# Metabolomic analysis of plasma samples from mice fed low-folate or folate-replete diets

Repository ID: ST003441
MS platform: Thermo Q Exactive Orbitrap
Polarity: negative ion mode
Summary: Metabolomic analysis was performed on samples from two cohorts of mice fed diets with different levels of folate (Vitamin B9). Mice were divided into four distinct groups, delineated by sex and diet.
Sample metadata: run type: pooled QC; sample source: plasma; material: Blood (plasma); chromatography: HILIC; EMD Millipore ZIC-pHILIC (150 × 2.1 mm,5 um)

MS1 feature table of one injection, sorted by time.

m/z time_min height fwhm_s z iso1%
362.149 14.08 5.0e4 28 - -
178.060 14.10 4.4e5 27 - -
211.061 14.10 7.7e4 23 - -
279.069 14.10 5.3e4 30 - -
253.077 14.10 5.2e4 28 - -
271.082 14.10 3.7e4 23 - -
156.078 14.12 2.7e5 19 1 7
80.965 14.12 2.3e5 57 - -
521.329 14.12 1.9e5 12 1 18
385.174 14.12 4.5e4 16 - -
401.189 14.12 4.5e4 19 - -
317.025 14.12 3.6e4 35 - -
138.094 14.14 3.0e5 14 - -
347.217 14.14 1.7e5 13 1 14
293.064 14.14 1.3e5 24 - -
565.295 14.14 7.4e4 16 1 23
531.337 14.14 7.2e4 13 1 20
187.072 14.14 6.2e4 25 - -
379.207 14.16 2.5e5 16 1 7
391.181 14.16 1.5e5 18 1 13
96.978 14.16 1.3e5 82 - -
174.102 14.16 1.2e5 19 - -
213.085 14.16 6.9e4 24 - -
182.110 14.16 6.4e4 20 - -
357.225 14.16 5.2e4 14 - -
695.444 14.16 3.8e4 11 1 39
384.193 14.18 1.3e5 24 - -
173.097 14.18 5.2e4 17 - -
355.057 14.18 4.1e4 22 - -
251.053 14.18 4.0e4 24 - -
123.947 14.18 3.7e4 8 - -
115.077 14.20 2.1e5 25 - -
229.062 14.20 5.7e4 25 - -
485.027 14.20 3.7e4 19 - -
413.163 14.20 3.7e4 19 - -
179.064 14.20 3.5e4 24 - -
205.095 14.24 1.5e5 23 - -
173.111 14.24 4.3e4 16 - -
301.051 14.26 1.0e5 35 - -
125.900 14.26 3.5e4 11 - -
245.088 14.30 4.9e4 23 - -
125.900 14.34 3.6e4 15 - -
381.204 14.48 3.9e4 188 - -
887.313 14.50 5.0e4 16 2 75
236.106 14.57 6.0e4 305 - -
187.121 14.59 4.8e4 21 - -
125.900 14.61 4.3e4 10 - -
246.992 14.61 3.5e4 16 - -
115.077 14.65 2.1e5 30 - -
114.937 14.67 5.5e4 103 - -
125.900 14.69 4.6e4 6 - -
632.177 14.73 4.3e4 37 1 36
121.030 14.75 2.4e5 6 - -
145.099 14.79 1.7e5 49 - -
78.959 14.83 4.1e4 5 - -
78.959 14.89 4.1e4 9 - -
116.929 15.01 3.4e5 142 - -
125.900 15.01 4.7e4 20 - -
121.030 15.03 2.8e5 22 - -
80.965 15.03 2.0e5 16 - -
117.929 15.05 4.3e4 69 - -
194.940 15.07 1.3e5 189 - -
125.900 15.09 5.9e4 9 - -
78.959 15.16 5.0e4 18 - -
195.906 15.22 7.0e4 150 - -
380.864 15.24 4.4e4 158 - -
114.933 15.28 8.9e4 9 - -
74.994 15.28 4.3e4 243 - -
125.900 15.28 3.7e4 9 - -
134.920 15.30 4.4e4 10 - -
258.922 15.32 2.0e5 286 - -
100.041 15.32 3.5e4 318 - -
298.914 15.34 1.0e5 193 - -
358.882 15.40 7.5e4 148 - -
276.932 15.52 9.6e4 174 - -
220.937 15.54 7.2e4 202 - -
134.961 15.54 4.4e4 165 - -
809.261 15.56 4.3e4 19 - -
121.030 15.58 2.5e5 9 - -
293.892 15.60 5.4e4 101 - -
78.959 15.70 4.7e4 29 - -
310.903 15.72 1.5e5 128 - -
396.867 15.72 4.3e4 22 1 34
335.903 15.74 4.3e4 134 - -
118.943 15.74 4.1e4 22 - -
336.899 15.76 1.6e5 147 1 25
282.856 15.76 9.9e4 18 - -
260.874 15.78 2.4e5 17 - -
484.881 15.78 5.5e4 24 1 28
406.904 15.80 2.2e5 124 1 21
254.982 15.80 1.1e5 12 - -
194.906 15.82 4.6e5 163 - -
318.859 15.82 1.5e5 16 - -
158.926 15.82 8.7e4 18 - -
292.892 15.84 2.4e5 133 - -
139.007 15.84 1.8e5 39 - -
272.884 15.84 8.8e4 145 - -
370.870 15.84 5.4e4 80 - -
340.841 15.84 4.5e4 18 - -
121.030 15.87 2.6e5 28 - -
94.993 15.87 1.2e5 130 - -
408.901 15.87 3.8e4 24 - -
125.900 15.89 9.3e4 43 - -
286.913 15.89 4.1e4 94 - -
311.902 15.89 3.8e4 91 - -
194.869 15.91 4.3e4 142 - -
123.902 16.01 2.3e5 85 - -
78.959 16.17 4.2e4 5 - -
398.874 16.17 3.9e4 74 - -
234.934 16.19 3.8e4 193 - -
294.889 16.19 3.6e4 117 - -
121.030 16.23 2.4e5 7 - -
125.900 16.23 8.7e4 12 - -
208.935 16.23 7.8e4 116 - -
280.904 16.23 7.5e4 192 - -
174.963 16.31 4.7e4 148 - -
121.030 16.37 2.5e5 7 - -
114.936 16.37 5.3e4 22 - -
206.047 16.39 6.8e4 201 - -
232.977 16.41 3.6e4 17 - -
78.959 16.41 3.5e4 83 - -
173.958 16.47 3.0e5 181 - -
392.865 16.47 6.0e4 176 - -
155.947 16.49 1.5e5 173 - -
328.926 16.51 1.7e5 193 - -
125.900 16.53 9.4e4 43 - -
265.149 16.53 3.8e4 111 - -
140.966 16.55 5.2e4 197 - -
139.007 16.59 1.9e5 105 - -
121.030 16.63 2.5e5 17 - -
156.944 16.68 1.3e5 193 - -
314.887 16.70 1.1e5 178 - -
154.960 16.78 7.1e4 178 - -
121.030 16.84 2.5e5 22 - -
80.965 16.86 1.9e5 40 - -
250.948 16.90 1.1e5 195 - -
233.925 16.92 1.2e5 167 - -
127.898 16.92 3.8e4 145 - -
234.922 16.94 8.2e4 146 - -
156.956 16.94 6.6e4 190 - -
174.955 16.96 2.1e5 158 - -
414.847 16.96 5.7e4 103 - -
114.936 17.00 5.0e4 32 - -
320.897 17.08 7.2e4 198 - -
170.997 17.10 1.7e5 151 - -
90.972 17.14 1.0e5 319 - -
336.869 17.22 4.1e4 91 - -
254.920 17.24 7.9e4 126 - -
436.829 17.24 4.0e4 103 - -
121.030 17.28 2.4e5 7 - -
180.959 17.28 1.1e5 195 - -
114.936 17.36 4.6e4 16 - -
116.960 17.36 4.5e4 206 - -
222.916 17.49 8.8e4 191 - -
172.971 17.49 7.1e4 167 - -
165.093 17.53 7.4e4 226 - -
138.942 17.55 3.5e4 189 - -
354.880 17.57 5.2e4 75 - -
178.935 17.57 4.5e4 98 - -
244.906 17.59 1.6e5 35 - -
204.914 17.59 1.3e5 123 - -
246.930 17.59 9.1e4 90 1 23
262.909 17.59 6.1e4 70 - -
328.880 17.59 4.3e4 43 - -
224.916 17.59 3.7e4 111 - -
310.879 17.61 1.1e5 29 - -
376.862 17.61 5.2e4 40 - -
377.984 17.61 4.8e4 52 - -
312.902 17.61 3.8e4 35 - -
417.977 17.63 4.9e4 11 - -
350.871 17.65 8.4e4 13 - -
416.843 17.65 7.6e4 10 - -
540.822 17.65 6.0e4 6 - -
556.798 17.65 3.9e4 5 - -
483.948 17.65 3.6e4 11 - -
169.099 17.67 1.1e5 239 - -
408.856 17.67 6.5e4 7 - -
331.895 17.67 5.8e4 6 - -
351.891 17.67 5.3e4 6 - -
646.788 17.67 4.5e4 5 - -
356.886 17.67 4.5e4 6 - -
840.707 17.67 4.2e4 6 - -
474.849 17.67 4.0e4 10 - -
303.904 17.67 3.9e4 5 - -
364.875 17.67 3.9e4 8 - -
522.806 17.67 3.7e4 7 - -
384.877 17.69 1.2e5 7 - -
640.783 17.69 5.3e4 7 - -
373.886 17.69 5.0e4 8 - -
336.890 17.69 4.8e4 5 - -
515.833 17.69 4.4e4 5 - -
355.873 17.69 4.3e4 7 - -
375.870 17.69 4.1e4 8 - -
495.836 17.69 3.6e4 7 - -
620.787 17.69 3.5e4 5 - -
417.863 17.71 5.4e4 7 - -
841.724 17.71 4.0e4 5 - -
746.751 17.71 3.7e4 6 - -
80.012 17.73 3.8e5 5 - -
123.902 17.73 3.1e5 63 - -
125.900 17.73 1.0e5 47 - -
852.719 17.73 5.4e4 5 - -
799.733 17.73 3.9e4 6 - -
788.741 17.73 3.7e4 6 - -
80.965 17.75 2.2e5 63 - -
895.373 17.75 1.5e5 13 - -
825.398 17.75 6.0e4 7 - -
580.315 17.75 4.1e4 5 - -
648.121 17.75 3.8e4 5 - -
860.054 17.77 2.3e5 10 - -
91.639 17.77 5.2e4 7 - -
196.867 17.77 4.1e4 141 - -
121.030 17.79 2.8e5 76 - -
82.975 17.79 2.8e5 5 - -
200.958 17.79 7.4e4 7 - -
838.397 17.79 5.9e4 7 - -
114.936 17.81 7.2e4 29 - -
328.880 17.81 5.7e4 7 - -
188.930 17.83 1.8e5 6 - -
754.422 17.83 9.4e4 9 - -
803.408 17.83 8.7e4 9 - -
162.905 17.84 1.2e5 7 - -
306.923 17.84 8.1e4 22 - -
162.973 17.84 6.9e4 5 - -
294.921 17.86 1.7e5 7 - -
142.983 17.86 1.5e5 14 - -
897.710 17.88 3.7e5 24 - -
508.837 17.88 3.4e5 17 - -
91.639 17.88 1.9e5 7 - -
792.245 17.88 1.6e5 13 - -
789.742 17.88 1.2e5 21 - -
878.715 17.88 1.1e5 21 - -
163.995 17.88 1.0e5 8 - -
312.012 17.88 9.8e4 24 - -
102.990 17.88 9.1e4 23 - -
184.964 17.88 9.0e4 16 - -
378.887 17.88 8.7e4 16 - -
129.017 17.88 7.2e4 8 - -
480.854 17.90 3.1e5 15 - -
134.973 17.90 2.9e5 18 - -
931.697 17.90 2.5e5 16 1 71
400.896 17.90 2.4e5 17 - -
754.088 17.90 2.2e5 29 - -
732.095 17.90 2.1e5 8 - -
303.910 17.90 1.7e5 13 - -
389.878 17.90 1.7e5 15 - -
107.934 17.90 1.6e5 14 - -
683.444 17.90 1.1e5 31 - -
931.194 17.90 1.0e5 14 - -
124.002 17.90 9.7e4 18 - -
103.412 17.90 5.9e4 15 - -
416.900 17.92 3.8e5 15 - -
277.925 17.92 2.9e5 15 - -
580.314 17.92 2.8e5 8 2 55
256.927 17.92 2.4e5 18 - -
171.961 17.92 2.1e5 21 - -
767.419 17.92 2.1e5 17 - -
122.972 17.92 2.1e5 21 - -
633.298 17.92 1.9e5 15 2 86
237.933 17.92 1.9e5 14 - -
101.989 17.92 1.8e5 13 - -
156.955 17.92 1.7e5 13 - -
692.786 17.92 1.6e5 12 - -
522.864 17.92 1.2e5 14 - -
402.885 17.92 1.1e5 14 - -
343.898 17.92 9.9e4 16 - -
122.932 17.92 9.8e4 13 - -
184.973 17.92 9.5e4 13 - -
180.971 17.92 9.1e4 17 - -
845.730 17.92 8.9e4 27 - -
790.078 17.92 7.0e4 21 - -
908.712 17.94 4.4e5 18 - -
295.406 17.94 3.7e5 12 - -
482.872 17.94 3.3e5 14 - -
719.266 17.94 2.8e5 10 2 113
950.693 17.94 2.7e5 22 - -
838.063 17.94 2.4e5 27 - -
560.318 17.94 2.3e5 16 2 61
296.920 17.94 2.2e5 13 - -
772.250 17.94 2.2e5 20 - -
825.231 17.94 2.0e5 16 - -
873.384 17.94 2.0e5 16 - -
732.429 17.94 1.2e5 7 - -
82.973 17.94 1.0e5 18 - -
79.865 17.94 9.9e4 15 - -
183.984 17.94 9.1e4 7 - -
162.937 17.94 8.6e4 17 - -
99.006 17.94 7.0e4 16 - -
286.891 17.94 6.5e4 16 - -
79.864 17.94 6.2e4 16 - -
73.728 17.94 6.2e4 17 - -
228.944 17.96 4.3e5 12 - -
970.689 17.96 2.9e5 16 - -
666.283 17.96 2.6e5 15 - -
613.302 17.96 2.5e5 12 - -
163.015 17.96 2.1e5 16 - -
686.281 17.96 1.8e5 16 2 53
898.210 17.96 1.5e5 17 - -
362.892 17.96 1.5e5 13 - -
100.002 17.96 1.5e5 13 - -
103.414 17.96 9.6e4 14 - -
168.962 17.96 9.3e4 21 - -
150.963 17.96 7.1e4 21 - -
297.915 17.96 6.1e4 8 - -
85.752 17.96 4.7e4 13 - -
789.409 17.98 3.5e5 28 - -
802.742 17.98 3.4e5 14 - -
739.262 17.98 2.5e5 9 2 82
162.951 17.98 1.7e5 16 - -
229.024 17.98 1.6e5 16 - -
356.905 17.98 1.4e5 14 - -
983.677 17.98 1.4e5 20 - -
878.215 17.98 1.3e5 22 - -
468.856 17.98 1.2e5 9 - -
527.331 17.98 1.1e5 7 - -
185.976 17.98 9.0e4 17 - -
100.219 17.98 8.9e4 17 - -
246.899 17.98 8.7e4 9 - -
191.951 17.98 8.4e4 7 - -
588.837 17.98 8.3e4 12 - -
83.726 17.98 8.0e4 17 - -
162.984 17.98 7.0e4 21 - -
295.038 17.98 6.8e4 18 - -
73.978 17.98 5.7e4 14 - -
442.866 18.00 4.5e5 15 - -
190.956 18.00 2.4e5 22 - -
164.978 18.00 1.8e5 22 - -
162.906 18.00 1.4e5 10 - -
696.775 18.00 1.4e5 10 - -
372.894 18.00 1.0e5 23 - -
877.714 18.02 4.4e5 17 - -
122.963 18.02 2.4e5 20 - -
266.930 18.02 1.0e5 30 - -
180.959 18.02 9.4e4 17 - -
180.927 18.02 8.8e4 22 - -
188.871 18.02 8.7e4 20 - -
138.999 18.02 8.2e4 9 - -
257.923 18.02 6.4e4 17 - -
94.982 18.04 7.3e4 9 - -
182.989 18.06 1.9e5 23 - -
167.961 18.06 1.3e5 22 - -
222.916 18.06 6.8e4 14 - -
206.047 18.06 5.4e4 20 - -
895.374 18.08 1.2e5 12 - -
719.098 18.08 7.8e4 8 - -
860.386 18.08 7.7e4 8 - -
122.931 18.08 7.5e4 24 - -
966.018 18.09 1.2e5 6 - -
767.752 18.09 7.4e4 7 - -
873.716 18.09 5.5e4 8 - -
100.989 18.09 5.3e4 13 - -
140.966 18.09 4.8e4 17 - -
96.978 18.11 1.3e5 117 - -
377.984 18.11 4.5e4 8 - -
246.930 18.13 7.0e4 7 - -
134.986 18.13 3.9e4 13 - -
122.964 18.15 8.9e4 5 - -
156.944 18.15 6.7e4 19 - -
854.727 18.15 5.7e4 8 - -
819.404 18.15 5.6e4 7 - -
162.972 18.15 4.0e4 8 - -
783.758 18.17 1.3e5 9 - -
797.414 18.17 7.9e4 4 - -
944.027 18.17 7.1e4 7 - -
748.763 18.17 6.1e4 11 - -
803.407 18.17 4.7e4 11 - -
262.908 18.17 3.5e4 5 - -
252.951 18.19 2.8e5 13 - -
730.774 18.19 1.2e5 11 - -
816.742 18.19 8.5e4 11 - -
784.084 18.19 6.6e4 9 - -
903.380 18.19 5.3e4 4 - -
942.706 18.19 4.7e4 11 - -
762.094 18.19 4.1e4 7 - -
424.888 18.21 2.6e5 13 - -
339.900 18.21 2.0e5 11 - -
551.828 18.21 1.3e5 11 - -
710.778 18.21 1.2e5 9 - -
677.793 18.21 1.1e5 7 1 26
604.811 18.21 1.0e5 9 - -
624.809 18.21 1.0e5 10 - -
125.900 18.21 9.8e4 15 - -
763.762 18.21 8.6e4 11 - -
889.722 18.21 7.3e4 7 - -
317.922 18.21 5.4e4 18 - -
868.058 18.21 5.4e4 7 - -
885.700 18.21 4.1e4 7 - -
186.979 18.21 3.6e4 11 - -
278.930 18.23 4.7e5 13 - -
392.882 18.23 2.4e5 11 - -
359.896 18.23 2.4e5 9 - -
808.757 18.23 1.8e5 10 - -
490.859 18.23 1.7e5 13 - -
596.825 18.23 1.5e5 13 - -
296.941 18.23 1.5e5 10 - -
657.795 18.23 1.1e5 11 - -
914.722 18.23 1.1e5 11 - -
530.852 18.23 1.0e5 13 - -
746.749 18.23 9.6e4 8 - -
702.792 18.23 9.0e4 10 - -
